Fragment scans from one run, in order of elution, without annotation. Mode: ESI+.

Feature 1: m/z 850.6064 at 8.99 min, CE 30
113.956 30
116.866 31
146.981 34
184.073 999
245.915 34

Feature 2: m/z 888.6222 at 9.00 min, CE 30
104.747 118
126.300 132
159.594 152
184.073 999
253.438 122
711.745 129

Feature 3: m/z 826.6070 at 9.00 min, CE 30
107.062 40
134.139 33
184.073 999
330.189 41
643.474 42
650.704 38

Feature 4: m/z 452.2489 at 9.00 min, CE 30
64.023 766
88.918 633
133.086 999
186.822 587

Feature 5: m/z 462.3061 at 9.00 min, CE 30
53.013 505
88.112 999
102.127 858
385.917 494

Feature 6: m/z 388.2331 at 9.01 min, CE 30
58.961 251
88.112 999
200.134 320
327.711 320

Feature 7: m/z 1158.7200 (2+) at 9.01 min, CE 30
160.216 151
164.552 145
166.158 380
200.073 140
284.188 154
298.202 226
1140.724 422
1141.239 999
1141.740 693
1142.230 191
2116.268 188

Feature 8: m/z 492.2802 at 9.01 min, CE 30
59.060 557
102.127 999
281.517 603
320.116 610
330.534 558

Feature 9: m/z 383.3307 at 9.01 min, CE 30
50.583 223
65.783 196
74.253 233
74.536 253
130.922 224
223.721 233
383.331 999

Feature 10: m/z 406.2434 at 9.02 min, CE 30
75.989 838
97.065 999
201.108 820
213.165 869
269.844 830

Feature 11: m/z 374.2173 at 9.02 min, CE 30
51.951 443
57.053 497
88.112 999
372.293 467

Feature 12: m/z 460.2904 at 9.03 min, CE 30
64.204 614
88.111 999
90.728 640
102.127 682
154.273 596

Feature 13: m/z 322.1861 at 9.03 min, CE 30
67.487 851
81.512 896
99.216 919
106.309 999
256.683 971
319.495 921

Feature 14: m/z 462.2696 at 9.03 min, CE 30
59.060 619
88.112 999
102.127 570
123.080 683
246.089 579
270.082 560
409.140 497

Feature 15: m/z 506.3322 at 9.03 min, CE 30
63.679 401
76.125 409
88.112 999
106.201 405
154.495 407
320.542 461

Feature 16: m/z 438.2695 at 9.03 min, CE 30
122.924 690
133.086 999
175.939 760
239.149 817

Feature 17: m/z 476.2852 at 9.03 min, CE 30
51.067 787
88.112 999
99.044 760
134.102 694
166.943 859

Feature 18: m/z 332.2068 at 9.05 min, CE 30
88.112 999
89.742 659

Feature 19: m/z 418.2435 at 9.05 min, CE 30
88.112 983
97.065 999
169.035 675
175.966 833
226.737 701
249.769 615
345.744 666

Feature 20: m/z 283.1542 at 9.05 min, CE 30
66.033 958
71.159 967
104.423 968
277.680 999
283.154 952

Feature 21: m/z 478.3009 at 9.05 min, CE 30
52.842 173
62.142 179
72.240 201
88.112 999
88.496 178
88.710 178
102.581 198
282.896 168

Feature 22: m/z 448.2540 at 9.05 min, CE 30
88.112 999
89.888 265
142.088 298
202.248 246

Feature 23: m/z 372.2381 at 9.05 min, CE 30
88.112 999
123.862 362
127.374 427
127.773 334

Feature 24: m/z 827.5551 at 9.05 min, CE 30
102.055 75
146.982 505
184.073 999
185.077 46
611.503 117
623.505 102
645.484 729
769.489 171

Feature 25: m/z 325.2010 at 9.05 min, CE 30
51.298 521
75.394 490
75.825 479
86.224 511
123.080 999
240.585 502
251.449 448

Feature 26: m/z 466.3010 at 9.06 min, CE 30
80.181 904
85.241 970
90.823 999
142.269 994

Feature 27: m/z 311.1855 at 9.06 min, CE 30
64.883 970
69.070 999
180.148 938
182.849 887
185.901 952
253.248 893

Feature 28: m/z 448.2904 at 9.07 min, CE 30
53.661 223
88.112 999
206.846 232
273.943 221

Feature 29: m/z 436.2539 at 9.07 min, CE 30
149.024 999
149.938 204
243.218 209
364.991 262

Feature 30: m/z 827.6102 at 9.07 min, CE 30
146.982 569
184.073 999
185.077 131
463.227 31
611.502 54
623.506 132
645.486 868
678.371 34
769.469 166

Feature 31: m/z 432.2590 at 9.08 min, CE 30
88.112 999
97.065 458
103.949 290
119.085 488
149.981 318
355.283 380

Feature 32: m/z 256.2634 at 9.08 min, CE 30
111.044 202
188.072 140
220.138 130
249.134 133
256.262 999

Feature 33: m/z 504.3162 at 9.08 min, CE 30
56.935 337
83.264 336
88.112 999
90.237 377
113.192 390
300.689 398

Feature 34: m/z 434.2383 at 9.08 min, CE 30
88.112 999
242.781 953

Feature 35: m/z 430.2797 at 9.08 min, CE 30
57.177 332
60.547 397
61.354 370
67.729 335
88.112 999
94.231 390
128.641 330
133.284 358
203.766 321
412.532 388

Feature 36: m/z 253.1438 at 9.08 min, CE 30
66.004 932
78.032 876
109.065 999
123.080 914

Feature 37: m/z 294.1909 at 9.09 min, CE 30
52.686 888
68.666 882
79.633 837
83.376 847
135.398 972
143.428 855
144.516 846
172.721 999

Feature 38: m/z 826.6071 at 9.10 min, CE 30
184.043 20
184.073 999
185.076 26
768.553 53

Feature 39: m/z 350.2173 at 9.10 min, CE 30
73.931 910
180.112 986
197.137 872
215.967 999

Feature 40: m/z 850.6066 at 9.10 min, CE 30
164.900 87
184.073 999
389.743 100
590.032 98

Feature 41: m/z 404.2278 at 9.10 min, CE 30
88.112 999
99.044 550
141.092 396
201.841 417

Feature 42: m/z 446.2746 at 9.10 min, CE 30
51.977 454
88.112 999
132.069 546
413.969 443

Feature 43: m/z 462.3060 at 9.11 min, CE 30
73.066 497
88.112 999
105.041 554
123.119 553
165.802 519
280.754 623
306.722 762
429.652 566

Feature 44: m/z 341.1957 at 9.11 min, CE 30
60.743 889
86.032 857
97.064 999
111.321 846

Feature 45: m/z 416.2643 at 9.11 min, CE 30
88.112 999
163.112 455
207.760 457
240.070 403

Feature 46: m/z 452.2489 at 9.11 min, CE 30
52.952 710
65.038 586
89.060 840
93.076 703
133.086 999

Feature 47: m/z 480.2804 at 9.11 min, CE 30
63.214 999
84.578 930
130.991 953
218.885 923

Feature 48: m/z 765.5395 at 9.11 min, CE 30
81.033 253
184.073 999
549.495 397
592.986 292
597.491 600

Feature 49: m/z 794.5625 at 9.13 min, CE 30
86.096 40
184.073 999
185.077 123

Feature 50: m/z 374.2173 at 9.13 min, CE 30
51.095 610
59.756 696
87.175 688
88.112 999
124.240 756
162.005 612
173.463 677
228.641 754
304.447 644

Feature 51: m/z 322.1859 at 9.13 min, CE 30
53.019 754
55.078 753
57.033 999
60.944 782
66.893 845
77.984 779
114.116 765
145.854 802
151.085 828
166.184 764
167.114 792
187.837 887
225.284 772
302.309 768

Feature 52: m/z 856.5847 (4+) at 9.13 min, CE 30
259.425 76
284.184 80
285.183 109
783.497 117
858.559 301
858.804 788
859.053 999
859.300 719
859.547 267
868.543 87
1001.638 88
1527.755 77
1943.845 103
2107.806 82

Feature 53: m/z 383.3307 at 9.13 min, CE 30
81.070 301
242.628 310
383.332 999

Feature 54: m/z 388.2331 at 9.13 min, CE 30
58.026 283
59.060 318
88.112 999
88.956 297
154.847 250
282.927 275

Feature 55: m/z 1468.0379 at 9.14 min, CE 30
184.073 999
495.651 88
582.221 100
727.855 94
809.045 87
842.593 103

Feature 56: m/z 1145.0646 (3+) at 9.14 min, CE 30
284.186 100
285.179 128
298.203 123
357.625 51
367.261 74
385.268 75
476.322 72
485.285 64
568.362 69
658.948 74
790.527 65
851.552 81
1145.069 999

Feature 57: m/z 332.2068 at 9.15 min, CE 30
56.035 934
119.942 975
169.086 999
204.811 858

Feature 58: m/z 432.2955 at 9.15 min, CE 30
50.714 366
50.761 337
60.106 302
66.435 366
66.701 296
82.266 321
88.112 999
215.359 293

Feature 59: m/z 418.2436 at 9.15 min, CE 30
67.851 413
68.622 388
88.112 999
108.757 389
110.711 543

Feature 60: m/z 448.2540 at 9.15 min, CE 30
55.207 318
58.174 301
64.507 373
72.473 309
88.112 999
122.122 289
126.798 294
130.519 313
222.393 319
291.468 380
403.320 399

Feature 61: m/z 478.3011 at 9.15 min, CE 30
50.868 196
88.112 999
123.292 190
163.131 194

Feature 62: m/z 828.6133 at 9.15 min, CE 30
146.982 756
184.073 515
185.077 33
199.147 23
337.271 35
465.235 22
503.396 26
623.500 126
645.346 44
645.485 999
646.488 141
769.476 303

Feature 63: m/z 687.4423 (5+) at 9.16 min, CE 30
466.751 683
593.129 816
687.440 999

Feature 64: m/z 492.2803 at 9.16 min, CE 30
59.060 738
69.090 599
93.060 516
102.127 999

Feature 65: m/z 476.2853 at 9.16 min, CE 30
50.767 749
68.428 742
156.241 827
171.723 746
181.409 717
226.785 721
251.294 859
284.986 999

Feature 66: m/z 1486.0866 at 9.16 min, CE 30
184.073 999
730.540 29
768.557 21

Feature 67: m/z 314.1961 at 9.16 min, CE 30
57.183 932
68.510 999
93.371 780
117.947 793
201.127 942
291.211 913

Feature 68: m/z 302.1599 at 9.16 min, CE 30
69.630 999
188.517 931
220.617 831
279.505 994

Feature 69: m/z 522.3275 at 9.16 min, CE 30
87.029 787
100.978 821
156.925 999
186.773 836
236.281 831
309.777 861

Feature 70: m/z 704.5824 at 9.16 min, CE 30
88.112 116
93.744 135
136.671 119
142.444 111
153.386 114
184.074 478
355.263 999

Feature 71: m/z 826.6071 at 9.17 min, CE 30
125.000 37
146.981 355
184.073 999
185.077 95
645.484 453
718.192 38
769.461 84

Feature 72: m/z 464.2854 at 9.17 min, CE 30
56.584 999
79.066 901
86.079 914
97.670 962
107.641 838
138.342 902
419.979 963

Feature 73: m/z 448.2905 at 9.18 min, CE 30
88.112 999
259.286 319
341.502 263
413.739 276

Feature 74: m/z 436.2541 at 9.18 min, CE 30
50.957 216
99.043 217
113.133 207
149.023 999
167.033 467

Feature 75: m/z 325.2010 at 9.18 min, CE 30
60.664 641
69.891 693
70.127 673
97.813 714
122.925 758
123.080 999
250.603 716

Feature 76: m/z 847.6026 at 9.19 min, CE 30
94.223 205
140.472 226
184.073 999
254.001 208
570.550 735

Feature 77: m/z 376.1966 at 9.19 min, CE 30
88.113 999
97.065 650
107.762 537
115.423 690
145.877 551
270.496 591

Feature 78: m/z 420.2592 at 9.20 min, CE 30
50.871 644
53.909 999
62.624 945
113.231 779
311.980 752

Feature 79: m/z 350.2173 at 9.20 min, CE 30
57.298 891
62.579 984
201.203 999
287.850 944

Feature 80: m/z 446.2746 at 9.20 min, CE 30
88.112 999
114.947 482
169.898 400
178.203 436
214.180 404
330.010 431

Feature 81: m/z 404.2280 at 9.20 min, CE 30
59.060 652
73.312 418
73.659 441
88.112 999
88.587 413
112.537 460
116.209 544
292.988 518

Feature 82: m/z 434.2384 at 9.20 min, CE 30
74.097 699
88.112 999
129.078 661
143.998 642

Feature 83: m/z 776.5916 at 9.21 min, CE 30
91.241 60
184.073 999
218.422 61
285.322 67
285.363 66

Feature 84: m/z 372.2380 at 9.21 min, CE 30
51.550 459
80.385 495
88.112 999
156.578 404
212.507 465
251.818 436

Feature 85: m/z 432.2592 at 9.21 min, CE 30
55.081 468
64.877 420
72.251 387
88.112 999
131.808 431
183.746 383
290.342 374
384.503 413

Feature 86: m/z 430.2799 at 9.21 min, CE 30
88.112 999
105.233 396
212.056 432
223.634 453

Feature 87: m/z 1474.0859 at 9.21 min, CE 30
184.073 999
718.538 48
756.555 46

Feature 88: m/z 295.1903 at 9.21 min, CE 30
59.999 977
67.832 999
90.198 861
110.899 826

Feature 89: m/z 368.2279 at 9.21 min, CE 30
71.170 794
199.699 999
211.537 828
217.700 851

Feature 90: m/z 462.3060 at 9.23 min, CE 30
66.972 594
71.577 737
73.470 542
85.769 527
88.112 999
98.150 599
101.260 569
246.730 539
257.616 528

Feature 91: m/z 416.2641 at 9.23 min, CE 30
59.060 617
61.891 529
88.112 999
105.037 599
129.985 588
179.849 508
204.008 544
360.156 564

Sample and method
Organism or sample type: Caenorhabditis elegans
Instrument: Thermo Orbitrap ID-X Tribrid
Material: whole worms (day 1 adults)
Medium: NGM plates with OP50, 51 mM NaCl
Genotype: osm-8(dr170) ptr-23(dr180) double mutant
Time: day 1 adult
Method: positive mode lipidomics, C18
Sample: sample source: C.Elegans tissue
Project: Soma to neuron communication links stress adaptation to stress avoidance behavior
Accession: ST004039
